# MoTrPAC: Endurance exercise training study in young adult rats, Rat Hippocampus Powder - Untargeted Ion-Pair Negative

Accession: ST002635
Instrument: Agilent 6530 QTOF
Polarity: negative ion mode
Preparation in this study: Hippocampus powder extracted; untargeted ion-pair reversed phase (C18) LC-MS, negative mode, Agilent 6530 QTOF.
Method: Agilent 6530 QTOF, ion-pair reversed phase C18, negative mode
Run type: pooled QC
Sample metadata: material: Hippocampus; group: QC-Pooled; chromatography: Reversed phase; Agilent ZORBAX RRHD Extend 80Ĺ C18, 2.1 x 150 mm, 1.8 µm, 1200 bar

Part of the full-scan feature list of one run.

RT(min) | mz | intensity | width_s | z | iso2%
10.56 | 654.004 | 2.1e3 | 7 | - | -
10.56 | 937.153 | 1.8e3 | 6 | - | -
10.56 | 515.090 | 1.6e3 | 7 | - | -
10.58 | 509.141 | 3.0e3 | 8 | 1 | 18
10.58 | 591.142 | 1.3e3 | 7 | - | -
10.58 | 506.023 | 1.1e3 | 6 | - | -
10.58 | 600.067 | 1.0e3 | 6 | - | -
10.60 | 1064.083 | 1.1e3 | 4 | - | -
10.60 | 347.151 | 1.1e3 | 7 | - | -
10.60 | 1086.067 | 1.1e3 | 4 | - | -
10.61 | 991.112 | 1.7e3 | 4 | - | -
10.63 | 622.990 | 4.3e3 | 6 | 1 | -
10.63 | 707.970 | 2.2e3 | 4 | - | -
10.63 | 792.947 | 1.4e3 | 6 | - | -
10.65 | 708.123 | 2.9e3 | 8 | 1 | 29
10.65 | 793.100 | 1.4e3 | 7 | - | -
10.65 | 877.923 | 1.1e3 | 5 | - | -
10.65 | 771.116 | 1.1e3 | 6 | 1 | -
10.65 | 878.077 | 1.0e3 | 4 | - | -
10.66 | 665.155 | 2.2e3 | 14 | - | -
10.70 | 891.109 | 3.1e3 | 5 | 1 | -
10.70 | 828.113 | 2.2e3 | 7 | 1 | -
10.70 | 869.125 | 1.7e3 | 7 | 1 | -
10.70 | 497.064 | 1.5e3 | 6 | 1 | -
10.70 | 521.983 | 1.5e3 | 30 | - | -
10.70 | 533.175 | 1.1e3 | 6 | - | -
10.70 | 771.069 | 1.1e3 | 7 | - | -
10.71 | 1035.172 | 2.9e3 | 7 | 1 | 22
10.71 | 1057.154 | 2.0e3 | 6 | 1 | 31
10.71 | 1142.134 | 1.1e3 | 6 | - | -
10.73 | 976.087 | 1.2e3 | 8 | - | -
10.76 | 621.038 | 2.4e3 | 7 | 1 | -
10.78 | 1096.577 | 1.0e3 | 5 | 1 | -
10.80 | 638.032 | 2.8e3 | 7 | - | -
10.80 | 240.052 | 1.2e3 | 6 | - | -
10.80 | 751.041 | 1.1e3 | 7 | - | -
10.81 | 707.076 | 4.2e3 | 6 | 1 | -
10.81 | 302.051 | 3.5e3 | 5 | - | -
10.81 | 1006.164 | 3.0e3 | 4 | - | -
10.81 | 1028.147 | 2.9e3 | 5 | 1 | -
10.81 | 1050.128 | 2.2e3 | 4 | 1 | -
10.81 | 729.060 | 1.5e3 | 6 | - | -
10.81 | 432.126 | 1.2e3 | 8 | - | -
10.81 | 1072.109 | 1.1e3 | 6 | 1 | -
10.83 | 1192.089 | 3.1e3 | 6 | 1 | 19
10.83 | 755.073 | 2.6e3 | 6 | 1 | -
10.83 | 827.056 | 1.4e3 | 6 | - | -
10.83 | 419.987 | 9.9e2 | 4 | - | -
10.85 | 893.002 | 3.4e3 | 8 | 1 | -
10.86 | 1012.982 | 3.8e3 | 6 | 1 | -
10.86 | 914.983 | 1.5e3 | 8 | 1 | -
10.86 | 587.978 | 1.0e3 | 8 | - | -
10.88 | 1034.964 | 4.3e3 | 6 | 1 | -
10.88 | 739.202 | 9.7e2 | 9 | - | -
10.90 | 1056.945 | 2.7e3 | 7 | 1 | -
10.90 | 612.948 | 2.4e3 | 7 | 1 | -
10.90 | 549.953 | 1.4e3 | 13 | - | -
10.90 | 728.152 | 1.2e3 | 5 | - | -
10.90 | 719.905 | 1.0e3 | 8 | - | -
10.91 | 1078.929 | 2.0e3 | 7 | - | -
10.93 | 768.181 | 1.5e3 | 6 | 1 | -
10.93 | 634.929 | 1.3e3 | 13 | - | -
10.93 | 1100.907 | 1.0e3 | 7 | - | -
10.96 | 652.045 | 4.1e3 | 10 | 1 | -
10.96 | 674.029 | 1.6e3 | 7 | - | -
10.96 | 885.111 | 1.1e3 | 5 | - | -
10.98 | 652.049 | 3.9e3 | 8 | 1 | -
11.03 | 663.049 | 1.0e3 | 4 | - | -
11.20 | 84.991 | 2.8e3 | 8 | - | -
11.20 | 115.921 | 1.8e3 | 19 | - | -
11.20 | 377.190 | 1.1e3 | 19 | - | -
11.21 | 178.977 | 2.6e3 | 9 | - | -
11.21 | 132.924 | 2.6e3 | 31 | - | -
11.21 | 327.196 | 2.4e3 | 17 | - | -
11.21 | 194.989 | 2.4e3 | 7 | - | -
11.21 | 459.193 | 1.7e3 | 7 | - | -
11.21 | 130.993 | 1.4e3 | 8 | - | -
11.21 | 945.132 | 1.3e3 | 8 | 1 | -
11.23 | 241.011 | 1.8e3 | 5 | - | -
11.25 | 1146.067 | 2.9e3 | 11 | 1 | 25
11.25 | 443.182 | 1.6e3 | 7 | 1 | -
11.25 | 116.928 | 1.2e3 | 18 | - | -
11.25 | 1168.048 | 1.0e3 | 15 | 1 | -
11.26 | 1127.096 | 2.2e3 | 7 | 1 | 57
11.26 | 1131.103 | 1.2e3 | 7 | - | -
11.28 | 1082.164 | 2.8e3 | 5 | 2 | -
11.28 | 112.986 | 2.4e3 | 9 | - | -
11.28 | 1109.126 | 1.9e3 | 7 | 1 | 29
11.28 | 1104.149 | 1.3e3 | 4 | 1 | -
11.28 | 1153.091 | 1.1e3 | 8 | - | -
11.30 | 838.130 | 1.7e3 | 9 | 1 | -
11.30 | 226.995 | 1.6e3 | 26 | - | -
11.30 | 1093.659 | 1.5e3 | 5 | - | -
11.31 | 100.933 | 1.7e3 | 9 | - | -
11.31 | 838.123 | 1.6e3 | 9 | 1 | -
11.31 | 1149.079 | 1.2e3 | 9 | - | -
11.31 | 395.150 | 1.2e3 | 11 | 1 | -
11.35 | 999.318 | 1.7e3 | 7 | 1 | -
11.35 | 886.061 | 1.0e3 | 9 | - | -
11.36 | 908.044 | 1.5e3 | 6 | - | -
11.38 | 1149.978 | 4.3e3 | 7 | 1 | 16
11.38 | 892.071 | 1.5e3 | 7 | - | -
11.38 | 930.026 | 1.4e3 | 6 | 1 | -
11.38 | 1015.003 | 1.2e3 | 6 | - | -
11.38 | 1084.294 | 1.0e3 | 6 | 1 | -
11.40 | 1191.251 | 9.7e2 | 9 | - | -
11.46 | 830.099 | 2.4e3 | 7 | 1 | -
11.48 | 913.914 | 1.2e3 | 6 | 2 | -
11.48 | 131.945 | 1.1e3 | 30 | - | -
11.48 | 937.059 | 9.8e2 | 6 | - | -
11.51 | 372.214 | 2.4e3 | 8 | 1 | -
11.51 | 59.014 | 2.2e3 | 21 | - | -
11.53 | 366.265 | 3.4e3 | 7 | - | -
11.53 | 399.323 | 1.9e3 | 9 | 1 | -
11.55 | 339.302 | 1.4e3 | 8 | - | -
11.56 | 402.298 | 1.8e3 | 8 | 1 | -
11.56 | 612.250 | 1.2e3 | 8 | - | -
11.66 | 212.980 | 4.2e3 | 8 | - | -
11.66 | 477.184 | 2.1e3 | 6 | - | -
11.68 | 168.990 | 2.3e3 | 7 | - | -
11.75 | 201.022 | 1.4e3 | 7 | - | -
11.79 | 357.313 | 1.3e3 | 8 | - | -
11.81 | 259.001 | 1.4e3 | 14 | - | -
11.84 | 161.914 | 1.2e3 | 13 | - | -
11.88 | 244.985 | 2.1e3 | 11 | - | -
11.88 | 180.990 | 1.4e3 | 6 | - | -
11.88 | 485.334 | 1.2e3 | 9 | - | -
11.89 | 808.598 | 1.1e3 | 30 | - | -
11.91 | 339.302 | 3.3e3 | 8 | 1 | -
11.94 | 343.260 | 1.3e3 | 8 | - | -
11.96 | 1166.697 | 1.3e3 | 35 | - | -
11.98 | 316.921 | 1.8e3 | 53 | - | -
11.98 | 276.992 | 1.1e3 | 34 | - | -
12.01 | 826.786 | 1.7e3 | 31 | - | -
12.06 | 161.914 | 1.0e3 | 11 | - | -
12.08 | 656.831 | 1.9e3 | 32 | - | -
12.09 | 1081.719 | 1.7e3 | 22 | - | -
12.11 | 911.764 | 1.7e3 | 35 | - | -
12.11 | 486.876 | 1.5e3 | 21 | - | -
12.13 | 1141.342 | 3.5e3 | 7 | 1 | 43
12.13 | 432.272 | 2.2e3 | 12 | 1 | -
12.13 | 1163.325 | 2.0e3 | 7 | 1 | 33
12.13 | 571.855 | 1.7e3 | 19 | - | -
12.13 | 741.810 | 1.6e3 | 18 | - | -
12.13 | 836.149 | 1.2e3 | 5 | - | -
12.14 | 996.742 | 1.6e3 | 27 | - | -
12.16 | 339.302 | 2.2e3 | 7 | - | -
12.16 | 401.899 | 1.7e3 | 7 | - | -
12.16 | 119.036 | 1.3e3 | 16 | - | -
12.18 | 387.025 | 1.1e3 | 8 | - | -
12.21 | 472.004 | 1.4e3 | 10 | - | -
12.21 | 593.020 | 1.1e3 | 6 | - | -
12.21 | 554.006 | 1.1e3 | 12 | - | -
12.21 | 636.010 | 1.0e3 | 5 | - | -
12.23 | 469.030 | 1.7e3 | 10 | - | -
12.23 | 629.994 | 1.2e3 | 12 | - | -
12.24 | 627.020 | 1.8e3 | 15 | - | -
12.24 | 730.619 | 1.2e3 | 20 | - | -
12.24 | 219.979 | 1.1e3 | 12 | - | -
12.24 | 671.983 | 1.0e3 | 19 | - | -
12.26 | 59.015 | 3.0e3 | 12 | - | -
12.26 | 587.005 | 1.6e3 | 17 | - | -
12.26 | 465.987 | 1.6e3 | 14 | - | -
12.26 | 580.988 | 1.1e3 | 11 | - | -
12.28 | 463.013 | 3.1e3 | 14 | - | -
12.28 | 381.010 | 1.4e3 | 14 | - | -
12.28 | 430.329 | 1.3e3 | 12 | - | -
12.28 | 374.992 | 1.2e3 | 12 | - | -
12.28 | 709.022 | 1.0e3 | 9 | - | -
12.29 | 662.994 | 1.2e3 | 10 | - | -
12.29 | 217.003 | 1.1e3 | 12 | - | -
12.29 | 583.965 | 1.1e3 | 6 | - | -
12.31 | 225.927 | 2.6e3 | 16 | - | -
12.31 | 703.007 | 1.2e3 | 7 | - | -
12.31 | 650.816 | 1.0e3 | 11 | - | -
12.33 | 545.016 | 1.9e3 | 14 | - | -
12.33 | 547.990 | 1.3e3 | 15 | - | -
12.33 | 669.007 | 1.2e3 | 15 | - | -
12.33 | 621.003 | 1.1e3 | 10 | - | -
12.33 | 299.006 | 1.0e3 | 12 | - | -
12.34 | 539.000 | 1.6e3 | 9 | - | -
12.34 | 507.976 | 1.2e3 | 21 | - | -
12.36 | 984.996 | 1.2e3 | 13 | - | -
12.36 | 665.966 | 9.8e2 | 11 | - | -
12.39 | 505.001 | 1.5e3 | 18 | - | -
12.39 | 422.998 | 1.2e3 | 15 | - | -
12.44 | 414.261 | 2.6e3 | 7 | 1 | -
12.44 | 592.951 | 9.8e2 | 18 | - | -
12.49 | 820.769 | 9.9e2 | 29 | - | -
12.51 | 990.723 | 1.0e3 | 25 | - | -
12.56 | 294.982 | 1.4e3 | 4 | - | -
12.58 | 112.986 | 1.0e3 | 9 | - | -
12.64 | 512.270 | 9.9e2 | 7 | - | -
12.66 | 905.746 | 9.7e2 | 22 | - | -
12.69 | 484.376 | 1.1e3 | 11 | - | -
12.76 | 469.029 | 1.8e3 | 16 | - | -
12.76 | 327.196 | 1.3e3 | 22 | - | -
12.76 | 615.023 | 1.0e3 | 13 | - | -
12.81 | 225.927 | 1.4e3 | 24 | - | -
12.81 | 629.027 | 1.1e3 | 10 | - | -
12.81 | 636.023 | 1.0e3 | 15 | - | -
12.81 | 673.049 | 9.7e2 | 6 | - | -
12.83 | 474.235 | 1.4e3 | 5 | - | -
12.83 | 703.035 | 1.2e3 | 10 | - | -
12.83 | 519.029 | 1.0e3 | 13 | - | -
12.83 | 733.030 | 9.8e2 | 9 | - | -
12.83 | 141.017 | 9.7e2 | 15 | - | -
12.84 | 119.036 | 1.1e3 | 5 | - | -
12.84 | 402.297 | 1.1e3 | 20 | - | -
12.86 | 1062.019 | 2.6e3 | 3 | - | -
12.86 | 1051.946 | 2.0e3 | 4 | - | -
12.86 | 966.000 | 1.9e3 | 4 | - | -
12.86 | 425.340 | 1.4e3 | 9 | 1 | -
12.86 | 669.028 | 1.1e3 | 10 | - | -
12.86 | 579.031 | 1.1e3 | 14 | - | -
12.88 | 675.028 | 1.3e3 | 5 | - | -
12.88 | 609.028 | 1.1e3 | 11 | - | -
12.88 | 143.991 | 1.0e3 | 28 | - | -
12.88 | 691.037 | 1.0e3 | 13 | - | -
12.89 | 554.008 | 1.2e3 | 71 | - | -
12.89 | 671.034 | 1.1e3 | 11 | - | -
12.89 | 741.043 | 1.0e3 | 20 | - | -
12.89 | 625.009 | 9.8e2 | 7 | - | -
12.91 | 707.026 | 1.3e3 | 13 | - | -
12.91 | 599.035 | 1.1e3 | 7 | - | -
12.91 | 243.901 | 1.0e3 | 10 | - | -
12.94 | 685.039 | 1.1e3 | 6 | - | -
12.94 | 623.045 | 1.0e3 | 12 | - | -
12.94 | 605.024 | 1.0e3 | 16 | - | -
12.96 | 779.040 | 1.5e3 | 22 | - | -
12.96 | 511.021 | 1.2e3 | 32 | - | -
12.98 | 699.036 | 1.2e3 | 23 | 1 | -
12.98 | 753.045 | 1.2e3 | 14 | - | -
12.98 | 757.037 | 1.1e3 | 17 | - | -
12.98 | 841.042 | 1.1e3 | 11 | - | -
12.98 | 723.028 | 1.0e3 | 10 | - | -
12.99 | 558.329 | 3.1e3 | 6 | - | -
12.99 | 428.275 | 1.6e3 | 7 | - | -
12.99 | 609.039 | 1.2e3 | 9 | - | -
12.99 | 581.029 | 1.0e3 | 16 | - | -
13.01 | 655.046 | 1.6e3 | 7 | - | -
13.01 | 711.035 | 1.3e3 | 14 | - | -
13.01 | 555.355 | 1.1e3 | 7 | - | -
13.03 | 823.039 | 1.2e3 | 10 | - | -
13.03 | 710.047 | 1.1e3 | 17 | - | -
13.04 | 657.031 | 1.4e3 | 11 | - | -
13.04 | 725.036 | 1.4e3 | 17 | - | -
13.04 | 591.035 | 1.3e3 | 9 | - | -
13.04 | 739.052 | 1.2e3 | 14 | - | -
13.06 | 633.040 | 1.5e3 | 22 | - | -
13.06 | 703.054 | 1.4e3 | 10 | - | -
13.06 | 719.045 | 1.4e3 | 13 | - | -
13.08 | 775.036 | 1.5e3 | 8 | - | -
13.08 | 623.033 | 1.3e3 | 17 | - | -
13.08 | 663.028 | 1.2e3 | 8 | - | -
13.08 | 853.048 | 1.2e3 | 4 | - | -
13.08 | 542.333 | 1.1e3 | 5 | - | -
13.08 | 865.056 | 1.1e3 | 19 | - | -
13.08 | 931.038 | 1.1e3 | 11 | - | -
13.08 | 829.052 | 9.8e2 | 15 | - | -
13.09 | 673.045 | 1.5e3 | 7 | - | -
13.09 | 543.024 | 1.1e3 | 4 | - | -
13.09 | 845.033 | 1.0e3 | 12 | - | -
13.11 | 763.045 | 1.5e3 | 6 | - | -
13.11 | 401.338 | 1.4e3 | 10 | - | -
13.11 | 545.018 | 1.2e3 | 27 | - | -
13.11 | 567.033 | 1.1e3 | 22 | - | -
13.11 | 565.034 | 9.9e2 | 22 | - | -
13.13 | 675.042 | 1.8e3 | 5 | - | -
13.13 | 112.986 | 1.7e3 | 10 | - | -
13.13 | 811.051 | 1.5e3 | 15 | - | -
13.13 | 627.036 | 1.3e3 | 25 | - | -
13.13 | 593.025 | 1.3e3 | 24 | - | -
13.13 | 385.270 | 1.1e3 | 7 | - | -
13.13 | 649.029 | 1.1e3 | 17 | - | -
13.13 | 851.046 | 1.1e3 | 11 | - | -
13.13 | 547.027 | 1.1e3 | 15 | - | -
13.13 | 742.031 | 1.0e3 | 12 | - | -
13.14 | 356.171 | 2.6e3 | 8 | - | -
13.14 | 615.038 | 1.4e3 | 22 | - | -
13.14 | 685.047 | 1.4e3 | 8 | - | -
13.14 | 605.036 | 1.3e3 | 27 | - | -
13.14 | 769.054 | 1.2e3 | 7 | - | -
13.14 | 753.033 | 1.2e3 | 9 | - | -
13.14 | 819.038 | 1.1e3 | 4 | - | -
13.16 | 293.176 | 2.3e3 | 7 | - | -
13.16 | 777.047 | 1.8e3 | 8 | - | -
13.16 | 771.038 | 1.6e3 | 11 | - | -
13.16 | 375.178 | 1.6e3 | 7 | - | -
13.16 | 801.057 | 1.5e3 | 12 | - | -
13.16 | 779.050 | 1.3e3 | 6 | - | -
13.16 | 985.005 | 1.2e3 | 12 | - | -
13.16 | 621.029 | 1.2e3 | 11 | - | -
13.16 | 678.020 | 9.7e2 | 4 | - | -
13.18 | 378.153 | 2.9e3 | 5 | - | -
13.18 | 597.037 | 1.4e3 | 12 | - | -
13.18 | 713.032 | 1.4e3 | 10 | - | -
13.18 | 849.052 | 1.1e3 | 19 | - | -
13.18 | 758.056 | 1.0e3 | 8 | - | -
13.18 | 460.156 | 1.0e3 | 5 | - | -
13.19 | 845.053 | 1.5e3 | 7 | - | -
13.19 | 589.037 | 1.2e3 | 26 | - | -
13.19 | 881.047 | 1.2e3 | 14 | - | -
13.19 | 663.037 | 1.2e3 | 9 | - | -
13.19 | 621.041 | 1.1e3 | 14 | - | -
13.19 | 581.023 | 1.1e3 | 26 | 1 | -
13.19 | 847.043 | 1.1e3 | 13 | - | -
13.19 | 692.042 | 9.8e2 | 12 | - | -
13.21 | 919.040 | 1.3e3 | 14 | - | -
13.21 | 815.032 | 1.2e3 | 12 | - | -
13.21 | 851.062 | 1.1e3 | 9 | - | -
13.21 | 939.050 | 1.1e3 | 17 | - | -
13.21 | 967.043 | 1.0e3 | 14 | - | -
13.23 | 759.043 | 1.6e3 | 32 | 1 | -
13.23 | 681.027 | 1.5e3 | 22 | - | -
13.23 | 653.030 | 1.5e3 | 23 | - | -
13.23 | 627.027 | 1.4e3 | 26 | - | -
13.23 | 625.036 | 1.4e3 | 24 | - | -
13.23 | 579.023 | 1.4e3 | 16 | - | -
13.23 | 775.050 | 1.2e3 | 7 | - | -
13.23 | 587.019 | 1.2e3 | 23 | - | -
13.23 | 649.043 | 1.1e3 | 10 | - | -
13.23 | 909.035 | 1.0e3 | 9 | - | -
13.23 | 609.024 | 9.9e2 | 10 | - | -
13.24 | 637.036 | 1.8e3 | 25 | - | -
13.24 | 595.032 | 1.6e3 | 44 | - | -
13.24 | 613.030 | 1.5e3 | 53 | - | -
13.24 | 593.029 | 1.5e3 | 7 | - | -
13.24 | 893.042 | 1.4e3 | 24 | - | -
13.24 | 903.044 | 1.3e3 | 10 | - | -
13.24 | 591.032 | 1.2e3 | 15 | - | -
13.24 | 774.043 | 1.1e3 | 20 | - | -
13.24 | 879.053 | 1.1e3 | 8 | - | -
13.24 | 389.999 | 1.1e3 | 14 | - | -
13.24 | 931.050 | 1.1e3 | 9 | - | -
13.26 | 551.031 | 2.1e3 | 49 | - | -
13.26 | 655.040 | 1.9e3 | 13 | - | -
13.26 | 657.035 | 1.9e3 | 28 | - | -
13.26 | 855.042 | 1.7e3 | 25 | - | -
13.26 | 689.047 | 1.6e3 | 22 | - | -
13.26 | 643.037 | 1.5e3 | 7 | 1 | -
13.26 | 635.036 | 1.4e3 | 18 | - | -
13.26 | 835.041 | 1.4e3 | 12 | - | -
13.26 | 885.045 | 1.3e3 | 14 | - | -
13.26 | 575.029 | 1.2e3 | 21 | - | -
13.26 | 901.048 | 1.0e3 | 17 | - | -
13.28 | 641.037 | 1.7e3 | 40 | - | -
13.28 | 684.047 | 1.4e3 | 11 | - | -
13.28 | 853.056 | 1.1e3 | 8 | - | -
13.29 | 615.042 | 1.7e3 | 8 | - | -
13.29 | 671.032 | 1.7e3 | 12 | - | -
13.29 | 921.038 | 1.3e3 | 7 | - | -
13.29 | 652.032 | 1.2e3 | 13 | - | -
13.29 | 834.051 | 1.2e3 | 28 | - | -
13.29 | 913.060 | 1.0e3 | 7 | - | -
13.29 | 927.047 | 1.0e3 | 11 | - | -
13.31 | 633.032 | 2.1e3 | 13 | - | -
13.31 | 779.054 | 1.8e3 | 4 | - | -
13.31 | 231.944 | 1.7e3 | 19 | - | -
13.31 | 911.045 | 1.6e3 | 12 | - | -
13.31 | 681.039 | 1.5e3 | 19 | - | -
13.31 | 724.045 | 1.1e3 | 9 | - | -
13.31 | 621.029 | 1.1e3 | 5 | - | -
13.31 | 686.045 | 1.0e3 | 9 | - | -
13.33 | 663.029 | 1.9e3 | 34 | - | -
13.33 | 661.049 | 1.6e3 | 7 | - | -
13.33 | 563.030 | 1.3e3 | 13 | - | -
13.33 | 947.051 | 1.3e3 | 18 | - | -
13.33 | 937.065 | 1.3e3 | 23 | - | -
13.33 | 609.041 | 1.2e3 | 8 | - | -
13.33 | 718.029 | 1.2e3 | 18 | - | -
13.33 | 688.038 | 1.1e3 | 12 | - | -
13.33 | 750.042 | 9.9e2 | 21 | - | -
13.34 | 733.046 | 2.1e3 | 24 | - | -
13.34 | 737.042 | 2.0e3 | 18 | - | -
13.34 | 647.041 | 1.9e3 | 20 | - | -
13.34 | 677.039 | 1.9e3 | 47 | - | -
13.34 | 899.038 | 1.4e3 | 9 | - | -
13.34 | 877.051 | 1.2e3 | 5 | - | -
13.34 | 826.026 | 1.2e3 | 11 | - | -
13.34 | 754.056 | 1.1e3 | 15 | - | -
13.34 | 511.023 | 1.0e3 | 6 | - | -
13.34 | 985.019 | 9.6e2 | 9 | - | -
13.36 | 651.037 | 1.9e3 | 38 | 1 | -
13.36 | 619.027 | 1.8e3 | 45 | - | -
13.36 | 670.044 | 1.5e3 | 12 | - | -
13.36 | 795.052 | 1.4e3 | 7 | - | -
13.36 | 933.061 | 1.3e3 | 38 | - | -
13.36 | 726.039 | 1.2e3 | 9 | - | -
13.36 | 959.049 | 1.2e3 | 21 | - | -
13.36 | 740.045 | 1.1e3 | 12 | - | -
13.36 | 585.022 | 1.1e3 | 15 | - | -
13.36 | 666.038 | 1.1e3 | 11 | - | -
13.36 | 589.025 | 1.1e3 | 5 | - | -
13.37 | 627.033 | 2.0e3 | 19 | - | -
13.37 | 669.033 | 2.0e3 | 53 | - | -
13.37 | 691.041 | 2.0e3 | 31 | - | -
13.37 | 723.038 | 1.9e3 | 21 | - | -
13.37 | 719.034 | 1.8e3 | 41 | - | -
13.37 | 865.049 | 1.7e3 | 13 | - | -
